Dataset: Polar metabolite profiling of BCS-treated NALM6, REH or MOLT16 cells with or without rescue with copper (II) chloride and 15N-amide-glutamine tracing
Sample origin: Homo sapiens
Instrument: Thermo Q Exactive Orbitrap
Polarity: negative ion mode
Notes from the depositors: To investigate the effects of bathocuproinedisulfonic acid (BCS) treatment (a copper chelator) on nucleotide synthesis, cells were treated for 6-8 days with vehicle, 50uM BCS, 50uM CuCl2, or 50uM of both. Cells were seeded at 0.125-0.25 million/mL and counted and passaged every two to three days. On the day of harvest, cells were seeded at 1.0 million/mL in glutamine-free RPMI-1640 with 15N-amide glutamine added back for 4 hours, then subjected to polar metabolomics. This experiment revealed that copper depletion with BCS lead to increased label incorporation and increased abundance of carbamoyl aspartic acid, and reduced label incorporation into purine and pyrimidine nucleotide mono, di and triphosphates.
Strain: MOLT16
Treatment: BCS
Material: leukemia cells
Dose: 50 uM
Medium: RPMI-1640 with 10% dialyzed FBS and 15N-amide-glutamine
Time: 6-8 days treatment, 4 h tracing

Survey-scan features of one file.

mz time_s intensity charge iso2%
817.397 1133 1.5e5 - -
124.973 1136 3.0e5 - -
874.044 1136 2.5e5 - -
200.958 1136 1.9e5 - -
754.418 1136 1.9e5 - -
199.172 1136 1.6e5 - -
768.083 1136 1.4e5 - -
661.450 1136 1.3e5 - -
100.002 1136 1.3e5 - -
162.954 1137 5.8e5 - -
124.003 1137 4.5e5 - -
838.392 1137 1.9e5 - -
140.935 1137 1.7e5 - -
228.917 1137 1.5e5 - -
163.016 1138 3.9e5 - -
91.639 1138 2.1e5 - -
122.932 1138 1.6e5 - -
162.954 1140 8.3e5 - -
188.949 1140 3.2e5 - -
220.919 1140 1.8e5 - -
233.156 1140 1.5e5 - -
860.048 1141 9.0e5 - -
372.894 1141 3.5e5 - -
122.964 1141 3.4e5 - -
909.034 1141 2.2e5 - -
294.771 1141 2.0e5 - -
416.947 1141 1.8e5 - -
70.313 1141 1.4e5 - -
335.055 1141 1.4e5 - -
189.008 1141 1.3e5 - -
442.866 1143 1.2e6 - -
392.855 1143 4.7e5 - -
228.842 1143 4.3e5 - -
979.343 1143 3.6e5 - -
182.924 1143 2.6e5 - -
440.893 1143 2.4e5 - -
354.860 1143 2.2e5 - -
719.097 1143 2.0e5 - -
228.951 1143 1.9e5 - -
412.887 1143 1.8e5 - -
79.864 1143 1.4e5 - -
468.856 1144 2.6e5 - -
400.659 1144 2.0e5 - -
334.737 1144 2.0e5 - -
310.936 1144 1.8e6 - -
613.801 1144 1.4e6 - -
162.954 1144 1.0e6 - -
190.956 1144 7.2e5 - -
286.891 1144 6.9e5 - -
547.830 1144 6.7e5 - -
343.897 1144 5.6e5 - -
294.887 1144 5.4e5 - -
296.919 1144 4.9e5 - -
878.210 1144 4.6e5 - -
237.933 1144 4.2e5 - -
866.717 1144 2.9e5 - -
653.796 1144 2.5e5 - -
73.978 1144 2.2e5 - -
588.836 1144 2.0e5 - -
620.813 1144 2.0e5 - -
439.863 1144 1.7e5 - -
100.219 1144 1.7e5 - -
383.889 1144 1.6e5 - -
230.948 1144 1.4e5 - -
253.928 1144 1.4e5 - -
222.928 1144 1.3e5 - -
683.775 1145 2.7e5 - -
375.870 1145 1.5e5 - -
844.722 1146 1.8e6 - -
272.922 1146 1.6e6 - -
767.414 1146 9.4e5 - -
864.719 1146 7.3e5 - -
180.928 1146 7.3e5 - -
156.956 1146 5.2e5 - -
185.977 1146 4.6e5 - -
696.772 1146 4.6e5 - -
400.847 1146 4.2e5 - -
838.391 1146 3.9e5 - -
792.743 1146 3.8e5 - -
122.964 1146 3.6e5 - -
243.980 1146 3.6e5 - -
82.973 1146 3.3e5 - -
268.910 1146 2.5e5 - -
100.002 1146 2.4e5 - -
401.079 1146 2.3e5 - -
481.888 1146 2.2e5 - -
334.924 1146 2.2e5 - -
673.796 1146 2.0e5 - -
288.888 1146 1.9e5 - -
76.200 1146 1.9e5 - -
85.752 1146 1.7e5 - -
402.372 1146 1.6e5 - -
257.982 1146 1.5e5 - -
268.938 1146 1.4e5 - -
601.805 1146 1.3e5 - -
293.920 1146 1.3e5 - -
560.317 1147 6.1e5 2 -
648.119 1147 2.2e5 - -
368.384 1147 2.1e6 2 -
484.851 1147 1.0e6 - -
